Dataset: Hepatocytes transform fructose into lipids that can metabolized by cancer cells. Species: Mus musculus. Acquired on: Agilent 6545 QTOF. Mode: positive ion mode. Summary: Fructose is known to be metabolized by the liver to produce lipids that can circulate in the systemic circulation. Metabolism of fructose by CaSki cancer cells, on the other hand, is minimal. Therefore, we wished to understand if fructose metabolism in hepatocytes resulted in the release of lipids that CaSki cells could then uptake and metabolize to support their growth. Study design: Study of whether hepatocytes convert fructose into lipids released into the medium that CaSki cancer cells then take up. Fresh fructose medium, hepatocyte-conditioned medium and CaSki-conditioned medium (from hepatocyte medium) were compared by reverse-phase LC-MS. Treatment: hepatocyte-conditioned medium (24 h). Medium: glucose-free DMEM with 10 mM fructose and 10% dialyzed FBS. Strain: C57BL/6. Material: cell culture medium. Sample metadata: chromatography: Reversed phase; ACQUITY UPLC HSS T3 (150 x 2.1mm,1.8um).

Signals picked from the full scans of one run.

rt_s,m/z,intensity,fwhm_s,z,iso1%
1267,792.6,6.9e3,12,1,53
1267,705.5,1.2e3,12,1,48
1267,807.6,2.4e3,14,1,26
1273,727.6,1.1e3,8,-,-
1274,792.6,2.1e3,2,-,-
1274,744.6,7.0e2,4,1,49
1276,749.5,1.5e3,6,-,-
1276,283.3,9.0e2,13,-,-
1279,703.6,1.6e3,8,1,54
1279,768.7,6.7e2,7,-,-
1281,647.5,1.8e4,5,1,39
1286,647.6,9.3e2,6,1,64
1289,861.3,1.5e3,5,1,54
1289,859.3,2.2e3,5,1,80
1290,832.2,4.5e3,5,1,80
1324,906.3,1.9e3,4,1,87
1324,933.3,1.8e3,5,1,89
1324,711.6,1.8e3,6,-,-
1325,712.6,9.7e2,7,-,-
1327,283.3,8.2e2,56,-,-
1331,724.7,1.1e3,6,1,51
1335,687.6,1.2e3,8,-,-
1337,688.6,6.7e2,10,-,-
1338,735.6,2.0e3,5,1,51
1338,757.6,1.3e3,6,1,52
1338,679.6,1.2e3,4,1,62
1341,283.3,8.7e2,12,-,-
1350,980.3,8.6e2,5,1,93
1350,1009.3,6.8e2,6,1,79
1350,1007.3,9.4e2,5,-,-
1351,750.7,2.7e3,6,1,56
1351,685.6,1.3e3,7,-,-
1352,764.7,1.1e3,7,1,59
1352,1008.3,7.7e2,6,-,-
1352,283.3,9.8e2,21,-,-
1352,982.3,6.7e2,5,-,-
1352,369.4,6.7e2,13,-,-
1357,689.6,1.1e3,8,1,53
1360,383.3,1.8e3,5,-,-
1361,384.3,6.7e2,6,-,-
1365,752.7,2.0e3,2,-,-
1366,766.7,1.4e3,2,-,-
1367,752.7,4.4e3,2,1,50
1368,687.6,2.5e3,5,1,43
1368,766.7,1.9e3,2,1,61
1373,1081.3,8.8e2,5,1,99
1381,283.3,1.0e3,19,-,-
1389,920.8,1.0e3,4,1,57
1390,1157.3,8.3e2,5,1,71
1390,1155.3,7.6e2,5,1,94
1390,925.7,7.0e2,5,1,71
1391,283.3,9.6e2,8,-,-
1391,687.6,7.4e2,5,1,61
1392,752.7,1.2e3,5,1,53
1398,283.3,9.3e2,2,-,-
1399,896.8,8.6e2,5,1,61
1401,820.7,6.9e2,5,-,-
1403,846.8,8.5e2,6,-,-
1404,1230.3,8.5e2,5,1,98
1404,847.8,7.9e2,7,-,-
1406,872.8,1.5e3,5,1,60
1406,877.7,8.4e2,5,1,61
1408,283.3,1.1e3,10,-,-
1409,922.8,1.0e3,6,-,-
1409,896.8,7.2e2,5,1,63
1409,923.8,1.0e3,4,-,-
1415,515.4,7.4e2,14,-,-
1415,1304.4,7.0e2,4,1,98
1418,898.8,9.6e2,5,1,72
1420,1143.0,1.6e3,4,1,66
1420,796.7,7.1e2,6,-,-
1421,822.8,1.5e3,5,1,65
1421,827.7,7.0e2,5,1,54
1421,849.8,1.6e3,2,-,-
1421,1157.0,7.1e2,5,1,99
1422,892.8,8.8e2,6,1,67
1422,853.7,1.2e3,6,1,55
1423,848.8,3.0e3,6,1,57
1424,874.8,3.3e3,5,1,63
1424,944.9,1.6e3,5,1,70
1424,918.8,1.5e3,5,1,69
1425,879.7,1.3e3,5,1,61
1426,900.8,8.7e2,6,1,74
1429,283.3,1.1e3,8,-,-
1439,920.9,2.1e3,4,1,68
1439,824.8,9.1e2,4,1,52
1440,850.8,3.5e3,4,1,54
1440,934.9,9.6e2,4,1,55
1440,876.8,3.8e3,5,1,67
1440,946.9,1.9e3,5,1,67
1440,881.8,1.3e3,4,1,64
1440,855.7,1.0e3,5,1,60
1441,283.3,1.4e3,5,-,-
1441,972.9,7.1e2,5,1,67
1442,902.8,1.2e3,4,1,77
1445,714.6,2.2e3,5,1,56
1445,369.4,1.2e3,5,1,36
1445,719.6,7.7e2,5,1,62
1447,283.3,1.1e3,5,-,-
1449,283.3,1.2e3,5,-,-
1453,515.4,1.0e3,18,-,-
1456,283.3,1.1e3,5,-,-
1457,690.6,1.4e4,4,1,51
1457,369.4,1.1e4,5,1,29
1457,695.6,2.1e3,4,1,58
1457,878.8,1.2e3,5,1,80
1457,948.9,8.7e2,4,1,71
1457,904.8,7.9e2,5,1,69
1457,974.9,6.8e2,5,1,69
1459,283.3,1.1e3,2,-,-
1463,283.3,1.2e3,3,-,-
1465,515.4,1.0e3,10,-,-
1468,640.6,1.1e3,4,1,59
1470,671.6,1.3e3,5,1,57
1470,369.4,1.4e4,5,1,27
1470,666.6,8.4e3,4,1,48
1472,692.6,2.3e3,4,1,52
1476,283.3,1.3e3,11,-,-
1477,515.4,1.0e3,4,-,-
1480,515.4,1.0e3,3,-,-
1483,515.4,9.8e2,3,-,-
1485,515.4,1.0e3,2,-,-
1486,283.3,1.7e3,45,-,-
1488,1020.0,1.6e3,4,1,76
1488,1324.2,1.5e3,4,1,95
1488,668.6,1.7e4,4,1,45
1488,515.4,1.0e3,3,-,-
1488,673.6,7.7e2,4,1,48
1489,369.4,4.5e4,6,1,25
1490,1298.2,1.0e3,4,1,97
1490,161.1,8.1e2,6,-,-
1491,642.6,1.5e3,5,1,49
1493,284.3,6.9e2,53,-,-
1497,515.4,1.3e3,3,-,-
1505,239.2,7.2e2,10,-,-
1505,529.4,9.4e2,21,-,-
1511,369.4,1.0e3,5,1,29
1516,515.4,1.6e3,18,-,-
1517,890.9,2.8e3,5,1,66
1518,529.4,7.6e2,19,-,-
1531,515.4,1.6e3,8,-,-
1536,515.4,1.4e3,4,-,-
1541,283.3,1.3e3,14,-,-
1545,529.4,8.0e2,86,1,48
1547,515.4,1.5e3,9,-,-
1550,515.4,1.6e3,5,-,-
1551,283.3,1.2e3,10,-,-
1555,515.4,1.6e3,10,-,-
1562,283.3,1.1e3,5,-,-
1569,283.3,9.8e2,4,-,-
1573,515.4,1.4e3,16,-,-
1576,283.3,1.1e3,9,-,-
1579,239.2,6.7e2,45,-,-
1585,515.4,1.4e3,5,-,-
1588,283.3,1.1e3,3,-,-
1598,515.4,1.4e3,8,-,-
1601,283.3,1.0e3,9,-,-
1602,515.4,1.3e3,10,-,-
1610,283.3,1.2e3,5,-,-
1614,283.3,8.5e2,3,-,-
